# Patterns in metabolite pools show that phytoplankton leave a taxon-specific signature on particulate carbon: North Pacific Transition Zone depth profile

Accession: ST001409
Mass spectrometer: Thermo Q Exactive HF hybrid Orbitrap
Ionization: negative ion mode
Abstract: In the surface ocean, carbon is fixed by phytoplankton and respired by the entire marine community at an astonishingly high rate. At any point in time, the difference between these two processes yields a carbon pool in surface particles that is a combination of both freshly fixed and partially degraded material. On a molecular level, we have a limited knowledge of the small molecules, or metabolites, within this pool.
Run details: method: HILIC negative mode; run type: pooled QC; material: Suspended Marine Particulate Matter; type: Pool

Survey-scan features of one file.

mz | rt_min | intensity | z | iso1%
123.901 | 0.13 | 6.4e5 | - | -
60.870 | 0.14 | 8.6e5 | - | -
114.935 | 0.17 | 3.9e6 | - | -
116.934 | 0.17 | 1.8e6 | - | -
106.040 | 0.24 | 3.2e6 | - | -
116.928 | 0.27 | 3.4e6 | - | -
156.012 | 0.28 | 2.0e6 | - | -
60.983 | 0.35 | 1.2e6 | - | -
106.040 | 0.38 | 2.6e6 | - | -
60.967 | 0.48 | 9.9e5 | - | -
60.870 | 0.61 | 6.8e5 | - | -
116.928 | 0.65 | 2.0e6 | - | -
94.980 | 0.68 | 1.3e6 | - | -
60.870 | 0.70 | 7.2e5 | - | -
60.983 | 0.73 | 1.1e6 | - | -
114.935 | 0.78 | 2.7e6 | - | -
60.967 | 0.81 | 1.0e6 | - | -
61.017 | 0.82 | 6.8e5 | - | -
94.980 | 0.84 | 1.3e6 | - | -
116.928 | 0.85 | 1.5e6 | - | -
106.040 | 0.90 | 2.7e6 | - | -
83.024 | 0.90 | 8.5e5 | - | -
109.040 | 0.90 | 5.7e5 | - | -
60.983 | 0.94 | 1.2e6 | - | -
60.870 | 0.97 | 8.5e5 | - | -
61.115 | 0.97 | 8.2e5 | - | -
106.040 | 0.99 | 3.8e6 | - | -
107.035 | 0.99 | 1.3e6 | - | -
132.056 | 0.99 | 6.5e5 | - | -
109.040 | 0.99 | 6.0e5 | - | -
145.051 | 0.99 | 5.3e5 | - | -
114.935 | 1.02 | 2.7e6 | - | -
106.040 | 1.06 | 3.1e6 | - | -
106.040 | 1.12 | 2.6e6 | - | -
83.024 | 1.12 | 1.4e6 | - | -
114.935 | 1.16 | 2.6e6 | - | -
94.980 | 1.20 | 1.5e6 | - | -
114.935 | 1.22 | 2.5e6 | - | -
60.870 | 1.23 | 7.4e5 | - | -
60.983 | 1.26 | 1.1e6 | - | -
114.935 | 1.31 | 2.5e6 | - | -
103.039 | 1.35 | 1.8e6 | - | -
114.935 | 1.38 | 2.6e6 | - | -
60.967 | 1.41 | 6.8e5 | - | -
60.870 | 1.46 | 7.2e5 | - | -
60.967 | 1.49 | 9.1e5 | - | -
114.935 | 1.57 | 2.4e6 | - | -
60.983 | 1.57 | 1.1e6 | - | -
106.040 | 1.58 | 1.3e6 | - | -
80.964 | 1.61 | 1.9e6 | - | -
293.177 | 1.61 | 7.1e5 | - | -
94.980 | 1.67 | 1.6e6 | - | -
333.208 | 1.67 | 1.3e6 | 1 | 20
162.982 | 1.69 | 5.3e5 | - | -
114.935 | 1.70 | 2.4e6 | - | -
171.139 | 1.72 | 1.4e6 | - | -
186.154 | 1.72 | 1.2e6 | - | -
372.245 | 1.75 | 5.9e5 | - | -
157.123 | 1.77 | 7.4e6 | 1 | 11
172.139 | 1.77 | 3.0e6 | 1 | 9
60.870 | 1.84 | 7.2e5 | - | -
114.935 | 1.86 | 2.7e6 | - | -
143.107 | 1.86 | 2.3e6 | 1 | 10
103.039 | 1.86 | 1.8e6 | - | -
356.250 | 1.87 | 6.6e5 | - | -
60.983 | 1.90 | 1.1e6 | - | -
115.076 | 1.92 | 5.4e5 | - | -
129.091 | 2.01 | 1.0e6 | - | -
60.870 | 2.04 | 6.9e5 | - | -
114.935 | 2.07 | 2.6e6 | - | -
103.039 | 2.10 | 1.8e6 | - | -
60.983 | 2.10 | 1.1e6 | - | -
83.024 | 2.13 | 8.3e5 | - | -
109.040 | 2.13 | 5.7e5 | - | -
61.017 | 2.15 | 7.2e5 | - | -
60.967 | 2.16 | 1.0e6 | - | -
61.001 | 2.18 | 9.5e5 | - | -
60.983 | 2.21 | 1.3e6 | - | -
138.019 | 2.21 | 6.6e5 | - | -
114.935 | 2.22 | 2.8e6 | - | -
60.870 | 2.22 | 6.6e5 | - | -
115.076 | 2.24 | 4.1e6 | 1 | 7
91.021 | 2.27 | 5.6e6 | 1 | 2
237.125 | 2.31 | 7.2e5 | - | -
101.060 | 2.34 | 6.3e5 | - | -
60.870 | 2.36 | 7.6e5 | - | -
60.967 | 2.37 | 1.1e6 | - | -
61.017 | 2.37 | 8.0e5 | - | -
61.017 | 2.39 | 5.5e5 | - | -
106.040 | 2.44 | 2.7e6 | - | -
83.024 | 2.44 | 1.1e6 | - | -
107.035 | 2.44 | 6.4e5 | - | -
60.983 | 2.47 | 1.1e6 | - | -
60.870 | 2.50 | 9.1e5 | - | -
114.935 | 2.57 | 2.4e6 | - | -
60.008 | 2.60 | 3.6e6 | - | -
60.983 | 2.62 | 1.1e6 | - | -
60.967 | 2.62 | 8.5e5 | - | -
61.017 | 2.62 | 5.4e5 | - | -
103.039 | 2.69 | 1.8e6 | - | -
114.935 | 2.71 | 2.7e6 | - | -
106.040 | 2.74 | 2.1e6 | - | -
60.983 | 2.80 | 1.2e6 | - | -
60.870 | 2.80 | 5.7e5 | - | -
103.039 | 2.84 | 1.8e6 | - | -
107.035 | 2.86 | 9.6e5 | - | -
114.935 | 2.89 | 2.9e6 | - | -
106.040 | 2.92 | 4.3e6 | 1 | 5
83.024 | 2.92 | 1.3e6 | - | -
109.040 | 2.92 | 6.2e5 | - | -
145.051 | 2.92 | 6.1e5 | - | -
60.870 | 2.97 | 6.6e5 | - | -
339.905 | 2.98 | 1.3e6 | - | -
60.983 | 2.98 | 9.1e5 | - | -
337.907 | 3.01 | 2.9e6 | - | -
121.029 | 3.01 | 5.8e5 | - | -
94.980 | 3.03 | 1.3e6 | - | -
60.008 | 3.04 | 2.5e6 | - | -
124.991 | 3.04 | 1.1e6 | - | -
96.959 | 3.04 | 8.2e5 | - | -
60.983 | 3.12 | 1.2e6 | - | -
106.040 | 3.15 | 2.0e6 | - | -
107.035 | 3.15 | 5.9e5 | - | -
116.934 | 3.21 | 1.4e6 | - | -
114.935 | 3.24 | 3.1e6 | - | -
61.017 | 3.24 | 8.6e5 | - | -
203.869 | 3.24 | 5.5e5 | - | -
60.983 | 3.33 | 1.2e6 | - | -
106.040 | 3.35 | 1.4e6 | - | -
103.039 | 3.36 | 1.7e6 | - | -
60.967 | 3.41 | 1.0e6 | - | -
60.870 | 3.45 | 6.8e5 | - | -
61.002 | 3.57 | 7.6e5 | - | -
60.870 | 3.62 | 7.4e5 | - | -
61.002 | 3.68 | 7.0e5 | - | -
60.983 | 3.70 | 1.2e6 | - | -
60.983 | 3.83 | 1.2e6 | - | -
61.001 | 3.85 | 8.8e5 | - | -
106.040 | 3.89 | 4.7e6 | - | -
107.035 | 3.89 | 1.5e6 | - | -
132.056 | 3.89 | 6.2e5 | - | -
83.024 | 3.89 | 6.2e5 | - | -
109.040 | 3.89 | 6.1e5 | - | -
94.980 | 3.94 | 1.3e6 | - | -
60.870 | 4.00 | 7.7e5 | - | -
106.040 | 4.02 | 9.8e5 | - | -
60.983 | 4.03 | 1.2e6 | - | -
106.040 | 4.08 | 1.3e6 | - | -
60.983 | 4.17 | 1.2e6 | - | -
61.002 | 4.17 | 6.7e5 | - | -
106.040 | 4.18 | 3.0e6 | - | -
107.035 | 4.18 | 7.7e5 | - | -
60.870 | 4.18 | 7.5e5 | - | -
94.980 | 4.28 | 1.4e6 | - | -
60.967 | 4.28 | 8.2e5 | - | -
103.039 | 4.29 | 1.7e6 | - | -
60.008 | 4.34 | 2.6e6 | - | -
106.040 | 4.34 | 1.5e6 | - | -
83.024 | 4.34 | 9.1e5 | - | -
87.044 | 4.38 | 5.6e5 | - | -
60.967 | 4.43 | 7.2e5 | - | -
60.983 | 4.46 | 1.1e6 | - | -
60.870 | 4.48 | 7.6e5 | - | -
61.996 | 4.60 | 1.0e6 | - | -
60.982 | 4.66 | 1.2e6 | - | -
60.870 | 4.66 | 8.1e5 | - | -
134.046 | 4.72 | 8.7e5 | - | -
106.040 | 4.77 | 3.3e6 | - | -
83.024 | 4.77 | 9.8e5 | - | -
107.035 | 4.77 | 8.4e5 | - | -
109.040 | 4.77 | 6.2e5 | - | -
60.983 | 4.78 | 1.2e6 | - | -
103.039 | 4.81 | 1.5e6 | - | -
248.974 | 4.83 | 1.5e7 | - | -
106.040 | 4.92 | 1.4e6 | - | -
60.983 | 5.01 | 1.2e6 | - | -
106.040 | 5.04 | 2.2e6 | - | -
107.035 | 5.04 | 5.8e5 | - | -
339.905 | 5.05 | 1.6e6 | - | -
94.980 | 5.05 | 1.6e6 | - | -
83.024 | 5.05 | 9.4e5 | - | -
60.983 | 5.07 | 1.0e6 | - | -
428.838 | 5.07 | 6.8e5 | - | -
123.901 | 5.08 | 6.7e5 | - | -
214.833 | 5.10 | 7.5e5 | - | -
294.800 | 5.12 | 8.5e5 | - | -
194.868 | 5.12 | 5.8e5 | - | -
292.802 | 5.12 | 5.3e5 | - | -
114.935 | 5.13 | 1.0e7 | 1 | 3
337.907 | 5.13 | 3.3e6 | - | -
426.839 | 5.13 | 8.1e5 | - | -
212.835 | 5.13 | 6.8e5 | - | -
203.869 | 5.15 | 2.4e6 | - | -
205.867 | 5.15 | 2.2e6 | - | -
61.017 | 5.16 | 8.2e5 | - | -
87.044 | 5.16 | 5.1e5 | - | -
207.865 | 5.18 | 5.5e5 | - | -
304.771 | 5.21 | 1.0e6 | - | -
217.836 | 5.22 | 1.2e6 | - | -
306.769 | 5.22 | 9.1e5 | - | -
